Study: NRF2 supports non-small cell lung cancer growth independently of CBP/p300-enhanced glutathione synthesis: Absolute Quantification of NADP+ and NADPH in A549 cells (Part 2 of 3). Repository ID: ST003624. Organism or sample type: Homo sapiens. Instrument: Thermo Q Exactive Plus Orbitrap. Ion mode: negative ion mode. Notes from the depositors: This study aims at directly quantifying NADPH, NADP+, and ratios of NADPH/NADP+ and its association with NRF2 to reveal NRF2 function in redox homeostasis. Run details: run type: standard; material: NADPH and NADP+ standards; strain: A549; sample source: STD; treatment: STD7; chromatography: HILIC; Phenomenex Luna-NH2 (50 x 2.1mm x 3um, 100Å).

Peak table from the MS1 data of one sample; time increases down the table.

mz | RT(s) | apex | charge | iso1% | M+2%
117.056 | 129 | 2.7e4 | - | - | -
615.943 | 129 | 2.7e4 | - | - | -
135.971 | 130 | 7.6e5 | - | - | -
359.015 | 130 | 3.5e5 | - | - | -
210.932 | 130 | 1.6e5 | - | - | -
344.999 | 130 | 8.6e4 | - | - | -
441.018 | 130 | 8.5e4 | - | - | -
512.331 | 130 | 6.3e4 | - | - | -
527.323 | 130 | 3.9e4 | - | - | -
336.898 | 130 | 3.4e4 | - | - | -
212.120 | 130 | 3.3e4 | - | - | -
192.911 | 130 | 2.9e4 | - | - | -
525.307 | 130 | 2.7e4 | - | - | -
155.947 | 130 | 9.8e5 | - | - | -
73.030 | 130 | 4.8e5 | - | - | -
154.941 | 130 | 7.5e4 | - | - | -
174.985 | 130 | 6.0e4 | - | - | -
126.997 | 130 | 3.8e4 | - | - | -
125.043 | 130 | 3.6e4 | - | - | -
210.009 | 130 | 3.5e4 | - | - | -
286.995 | 130 | 3.3e4 | - | - | -
71.039 | 130 | 3.2e4 | - | - | -
161.981 | 130 | 2.8e4 | - | - | -
201.979 | 130 | 3.9e4 | - | - | -
231.019 | 131 | 6.6e4 | - | - | -
216.957 | 131 | 3.9e4 | - | - | -
217.049 | 131 | 3.7e4 | - | - | -
68.996 | 131 | 1.8e5 | - | - | -
361.012 | 131 | 5.6e4 | - | - | -
150.002 | 132 | 3.9e4 | - | - | -
129.031 | 132 | 2.6e4 | - | - | -
202.978 | 132 | 8.4e4 | - | - | -
207.030 | 132 | 3.1e4 | - | - | -
188.952 | 132 | 3.0e4 | - | - | -
132.982 | 132 | 1.2e6 | - | - | -
155.002 | 132 | 2.8e5 | - | - | -
540.002 | 132 | 6.9e4 | - | - | -
216.971 | 132 | 6.3e4 | - | - | -
138.934 | 132 | 3.0e4 | - | - | -
76.970 | 133 | 3.6e5 | - | - | -
236.992 | 133 | 1.9e5 | - | - | -
217.020 | 133 | 1.6e5 | - | - | -
382.013 | 133 | 1.2e5 | - | - | -
265.996 | 133 | 3.2e4 | - | - | -
171.076 | 133 | 2.9e4 | - | - | -
155.947 | 133 | 9.7e5 | - | - | -
216.916 | 133 | 3.7e4 | - | - | -
159.015 | 133 | 3.0e4 | - | - | -
65.015 | 133 | 1.1e6 | - | - | -
284.030 | 133 | 4.0e4 | - | - | -
236.166 | 133 | 3.5e4 | - | - | -
242.166 | 133 | 3.0e4 | - | - | -
285.047 | 133 | 2.6e4 | - | - | -
73.030 | 134 | 5.1e5 | - | - | -
83.025 | 134 | 3.1e5 | - | - | -
154.941 | 134 | 8.0e4 | - | - | -
559.950 | 134 | 4.4e4 | - | - | -
556.943 | 134 | 3.2e4 | - | - | -
94.981 | 134 | 9.9e5 | - | - | -
238.990 | 134 | 3.6e4 | - | - | -
171.139 | 134 | 3.6e4 | - | - | -
199.007 | 134 | 3.5e4 | - | - | -
641.955 | 134 | 3.5e4 | - | - | -
194.982 | 134 | 3.2e4 | - | - | -
77.970 | 134 | 2.9e4 | - | - | -
362.982 | 134 | 2.7e4 | - | - | -
360.017 | 134 | 7.7e4 | - | - | -
216.972 | 134 | 6.1e4 | - | - | -
365.032 | 134 | 3.5e4 | - | - | -
480.957 | 134 | 3.2e4 | - | - | -
650.953 | 134 | 2.7e4 | - | - | -
207.030 | 135 | 3.4e4 | - | - | -
155.947 | 135 | 1.0e6 | - | - | -
76.970 | 135 | 3.4e5 | - | - | -
132.996 | 135 | 3.2e4 | - | - | -
220.959 | 135 | 2.8e4 | - | - | -
796.937 | 135 | 2.8e4 | - | - | -
135.971 | 135 | 7.4e5 | - | - | -
221.002 | 135 | 2.7e4 | - | - | -
175.047 | 135 | 2.7e4 | - | - | -
216.980 | 136 | 8.5e4 | - | - | -
213.150 | 136 | 2.7e4 | - | - | -
65.015 | 136 | 9.8e5 | - | - | -
61.021 | 136 | 7.7e4 | - | - | -
217.037 | 136 | 4.1e4 | - | - | -
141.012 | 136 | 3.5e5 | - | - | -
174.985 | 136 | 5.0e4 | - | - | -
622.006 | 136 | 3.3e4 | - | - | -
73.030 | 137 | 4.7e5 | - | - | -
154.037 | 137 | 2.9e4 | - | - | -
74.025 | 137 | 2.8e4 | - | - | -
101.061 | 137 | 2.7e4 | - | - | -
94.981 | 137 | 1.0e6 | - | - | -
61.021 | 137 | 8.7e4 | - | - | -
216.966 | 137 | 4.0e4 | - | - | -
597.944 | 137 | 2.9e4 | - | - | -
235.922 | 138 | 2.7e4 | - | - | -
172.098 | 138 | 8.2e4 | - | - | -
141.028 | 138 | 5.7e4 | - | - | -
237.993 | 138 | 3.5e4 | - | - | -
102.056 | 138 | 3.3e4 | - | - | -
203.001 | 138 | 2.8e4 | - | - | -
464.015 | 138 | 6.2e4 | - | - | -
203.030 | 138 | 5.7e4 | - | - | -
216.977 | 138 | 4.0e4 | - | - | -
157.054 | 138 | 3.7e4 | - | - | -
217.050 | 138 | 3.6e4 | - | - | -
603.961 | 138 | 3.4e4 | - | - | -
459.000 | 138 | 3.3e4 | - | - | -
665.916 | 138 | 3.0e4 | - | - | -
210.008 | 138 | 3.0e4 | - | - | -
216.914 | 138 | 2.9e4 | - | - | -
186.113 | 138 | 2.9e4 | - | - | -
498.315 | 139 | 3.7e4 | - | - | -
91.030 | 139 | 5.5e4 | - | - | -
523.021 | 139 | 3.7e4 | - | - | -
194.083 | 139 | 2.6e4 | - | - | -
155.947 | 139 | 1.2e6 | - | - | -
76.970 | 139 | 4.0e5 | - | - | -
172.096 | 139 | 1.9e5 | - | - | -
238.990 | 139 | 3.1e4 | - | - | -
703.005 | 139 | 2.6e4 | - | - | -
65.015 | 140 | 1.1e6 | - | - | -
135.971 | 140 | 7.0e5 | - | - | -
497.313 | 140 | 1.4e5 | - | - | -
202.978 | 140 | 7.2e4 | - | - | -
141.005 | 140 | 4.8e4 | - | - | -
525.344 | 140 | 4.0e4 | - | - | -
84.951 | 140 | 3.5e4 | - | - | -
261.186 | 140 | 3.3e4 | - | - | -
157.994 | 140 | 2.9e4 | - | - | -
172.072 | 140 | 2.7e4 | - | - | -
383.015 | 140 | 2.7e4 | - | - | -
96.976 | 140 | 3.5e5 | - | - | -
141.012 | 140 | 3.4e5 | - | - | -
419.281 | 140 | 6.7e4 | - | - | -
174.985 | 140 | 4.3e4 | - | - | -
160.008 | 140 | 2.8e4 | - | - | -
223.029 | 140 | 3.1e4 | - | - | -
435.276 | 140 | 2.9e4 | - | - | -
796.935 | 140 | 2.7e4 | - | - | -
433.297 | 141 | 8.8e4 | 1 | 26 | -
546.019 | 141 | 3.1e4 | - | - | -
239.060 | 141 | 2.9e4 | - | - | -
154.037 | 141 | 2.9e4 | - | - | -
149.011 | 141 | 2.8e4 | - | - | -
172.081 | 141 | 1.9e5 | 1 | 13 | -
174.985 | 142 | 4.5e4 | - | - | -
390.255 | 142 | 3.5e4 | - | - | -
217.071 | 142 | 2.8e4 | - | - | -
96.976 | 142 | 4.1e5 | - | - | -
83.025 | 142 | 2.9e5 | - | - | -
61.021 | 142 | 7.7e4 | - | - | -
352.929 | 142 | 4.8e4 | - | - | -
157.053 | 142 | 3.3e4 | - | - | -
155.947 | 143 | 1.2e6 | - | - | -
76.970 | 143 | 3.5e5 | - | - | -
416.980 | 143 | 3.2e4 | - | - | -
94.981 | 143 | 9.3e5 | - | - | -
141.030 | 143 | 4.0e4 | - | - | -
802.952 | 143 | 3.3e4 | - | - | -
117.929 | 143 | 3.2e4 | - | - | -
132.982 | 143 | 9.6e5 | - | - | -
135.971 | 143 | 6.3e5 | - | - | -
73.030 | 143 | 4.9e5 | - | - | -
188.952 | 143 | 2.8e4 | - | - | -
157.054 | 144 | 3.7e4 | - | - | -
118.030 | 144 | 3.6e4 | - | - | -
364.239 | 144 | 2.7e4 | - | - | -
141.028 | 144 | 4.2e4 | - | - | -
135.971 | 145 | 7.0e5 | - | - | -
96.976 | 145 | 4.2e5 | - | - | -
143.021 | 145 | 4.1e5 | - | - | -
158.046 | 145 | 8.8e4 | - | - | -
216.973 | 145 | 4.7e4 | - | - | -
83.025 | 145 | 3.1e5 | - | - | -
565.968 | 145 | 3.3e4 | - | - | -
539.323 | 145 | 3.0e4 | - | - | -
238.990 | 145 | 2.9e4 | - | - | -
141.001 | 145 | 2.8e4 | - | - | -
62.986 | 145 | 2.8e4 | - | - | -
216.976 | 145 | 3.5e4 | - | - | -
105.020 | 145 | 2.8e4 | - | - | -
199.007 | 146 | 2.9e4 | - | - | -
191.035 | 146 | 2.7e4 | - | - | -
172.081 | 146 | 1.8e5 | - | - | -
217.034 | 146 | 5.2e4 | - | - | -
141.034 | 146 | 3.9e4 | - | - | -
209.154 | 146 | 2.9e4 | - | - | -
523.021 | 146 | 2.8e4 | - | - | -
76.970 | 146 | 3.7e5 | - | - | -
511.329 | 146 | 2.3e5 | - | - | -
622.005 | 146 | 3.5e4 | - | - | -
60.993 | 146 | 2.6e4 | - | - | -
155.947 | 147 | 1.2e6 | - | - | -
232.985 | 147 | 3.1e4 | - | - | -
209.045 | 147 | 2.9e4 | - | - | -
78.966 | 147 | 1.0e5 | - | - | -
494.302 | 147 | 4.2e4 | - | - | -
65.015 | 147 | 7.8e5 | - | - | -
